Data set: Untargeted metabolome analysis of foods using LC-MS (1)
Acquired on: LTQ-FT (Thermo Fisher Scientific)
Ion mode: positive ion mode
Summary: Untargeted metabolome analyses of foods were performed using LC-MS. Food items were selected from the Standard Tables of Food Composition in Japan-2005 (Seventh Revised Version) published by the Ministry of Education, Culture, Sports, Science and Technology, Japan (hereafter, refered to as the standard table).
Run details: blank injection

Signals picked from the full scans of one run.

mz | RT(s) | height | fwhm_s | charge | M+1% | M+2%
297.242 | 4932 | 4.9e3 | 18 | - | - | -
360.274 | 4932 | 3.1e3 | 53 | - | - | -
424.943 | 4932 | 2.6e3 | 14 | - | - | -
342.254 | 4936 | 3.2e3 | 18 | - | - | -
378.285 | 4940 | 2.9e3 | 69 | - | - | -
249.206 | 4940 | 2.6e3 | 21 | - | - | -
269.211 | 4940 | 2.6e3 | 16 | - | - | -
332.279 | 4942 | 3.1e3 | 12 | - | - | -
920.674 | 4944 | 2.5e3 | 16 | - | - | -
789.155 | 4946 | 4.8e3 | 22 | - | - | -
311.222 | 4948 | 4.5e3 | 8 | - | - | -
381.243 | 4948 | 4.2e3 | 65 | - | - | -
283.263 | 4948 | 2.7e3 | 21 | - | - | -
399.253 | 4950 | 2.8e3 | 33 | - | - | -
472.257 | 4950 | 2.5e3 | 86 | - | - | -
613.765 | 4952 | 5.8e3 | 12 | - | - | -
552.392 | 4952 | 3.8e3 | 12 | - | - | -
422.293 | 4952 | 3.8e3 | 163 | - | - | -
342.254 | 4952 | 3.7e3 | 17 | - | - | -
1380.914 | 4952 | 3.4e3 | 13 | - | - | -
920.631 | 4952 | 2.7e3 | 22 | - | - | -
297.242 | 4956 | 5.8e3 | 27 | - | - | -
332.279 | 4956 | 3.8e3 | 16 | - | - | -
394.566 | 4956 | 2.6e3 | 20 | - | - | -
253.086 | 4958 | 3.9e3 | 14 | - | - | -
283.263 | 4958 | 2.4e3 | 16 | - | - | -
789.123 | 4962 | 4.9e3 | 29 | - | - | -
1380.939 | 4964 | 3.7e3 | 66 | - | - | -
460.336 | 4964 | 2.9e3 | 57 | - | - | -
613.755 | 4966 | 3.6e3 | 8 | - | - | -
413.233 | 4966 | 3.0e3 | 59 | 1 | 33 | -
360.274 | 4966 | 2.9e3 | 10 | - | - | -
357.245 | 4968 | 3.0e3 | 59 | - | - | -
332.279 | 4972 | 4.0e3 | 10 | - | - | -
381.243 | 4974 | 5.1e3 | 26 | - | - | -
440.267 | 4974 | 5.0e3 | 78 | - | - | -
394.569 | 4974 | 3.1e3 | 10 | - | - | -
613.761 | 4977 | 3.1e3 | 22 | - | - | -
920.656 | 4979 | 2.8e3 | 18 | - | - | -
413.233 | 4979 | 2.6e3 | 25 | - | - | -
789.137 | 4981 | 5.1e3 | 26 | - | - | -
552.403 | 4981 | 4.4e3 | 32 | - | - | -
424.927 | 4981 | 3.6e3 | 41 | - | - | -
920.646 | 4981 | 2.7e3 | 14 | - | - | -
460.337 | 4981 | 2.7e3 | 29 | - | - | -
342.254 | 4983 | 4.9e3 | 30 | - | - | -
332.279 | 4983 | 4.3e3 | 35 | - | - | -
360.274 | 4983 | 3.3e3 | 22 | - | - | -
283.263 | 4983 | 2.9e3 | 35 | - | - | -
377.291 | 4985 | 3.1e3 | 74 | - | - | -
364.269 | 4986 | 6.1e3 | 89 | - | - | -
378.285 | 4986 | 2.8e3 | 70 | - | - | -
345.282 | 4986 | 2.8e3 | 12 | - | - | -
355.230 | 4986 | 2.7e3 | 97 | - | - | -
1104.767 | 4986 | 2.5e3 | 55 | - | - | -
342.253 | 4988 | 5.0e3 | 12 | - | - | -
253.086 | 4988 | 4.8e3 | 23 | - | - | -
789.149 | 4988 | 4.6e3 | 10 | - | - | -
424.934 | 4988 | 3.6e3 | 24 | - | - | -
502.193 | 4990 | 2.4e3 | 14 | - | - | -
311.221 | 4993 | 5.3e3 | 35 | 1 | 23 | -
328.275 | 4995 | 2.9e3 | 26 | - | - | -
390.303 | 4997 | 5.6e3 | 93 | 1 | 23 | -
373.240 | 5001 | 5.5e3 | 31 | - | - | -
424.920 | 5001 | 2.9e3 | 41 | - | - | -
552.386 | 5003 | 4.1e3 | 17 | - | - | -
394.569 | 5007 | 3.3e3 | 38 | - | - | -
360.274 | 5011 | 3.2e3 | 37 | - | - | -
552.399 | 5013 | 4.4e3 | 8 | - | - | -
394.574 | 5013 | 3.7e3 | 29 | - | - | -
283.263 | 5013 | 3.2e3 | 19 | 1 | 24 | -
281.247 | 5013 | 3.1e3 | 21 | - | - | -
378.248 | 5016 | 2.8e3 | 56 | - | - | -
332.279 | 5020 | 4.5e3 | 31 | - | - | -
789.122 | 5022 | 5.2e3 | 31 | - | - | -
440.267 | 5024 | 5.5e3 | 48 | - | - | -
552.393 | 5024 | 4.4e3 | 37 | - | - | -
283.263 | 5024 | 3.1e3 | 23 | - | - | -
690.493 | 5026 | 5.2e3 | 10 | - | - | -
613.774 | 5026 | 5.2e3 | 12 | - | - | -
552.403 | 5026 | 3.8e3 | 17 | - | - | -
253.086 | 5026 | 3.7e3 | 50 | - | - | -
789.131 | 5026 | 3.7e3 | 12 | - | - | -
281.247 | 5026 | 3.0e3 | 18 | - | - | -
460.336 | 5026 | 2.5e3 | 48 | - | - | -
613.792 | 5032 | 5.9e3 | 17 | - | - | -
552.415 | 5032 | 3.8e3 | 19 | - | - | -
323.240 | 5032 | 3.1e3 | 23 | - | - | -
424.938 | 5034 | 3.2e3 | 12 | - | - | -
394.586 | 5034 | 3.0e3 | 14 | - | - | -
381.243 | 5036 | 2.9e3 | 49 | - | - | -
373.240 | 5038 | 4.4e3 | 17 | - | - | -
789.171 | 5038 | 3.5e3 | 10 | - | - | -
789.142 | 5040 | 4.5e3 | 25 | - | - | -
394.582 | 5040 | 3.7e3 | 23 | - | - | -
472.257 | 5042 | 2.7e3 | 33 | - | - | -
440.267 | 5045 | 6.0e3 | 93 | - | - | -
422.293 | 5045 | 3.1e3 | 39 | - | - | -
332.279 | 5047 | 4.2e3 | 9 | - | - | -
373.240 | 5049 | 4.3e3 | 11 | - | - | -
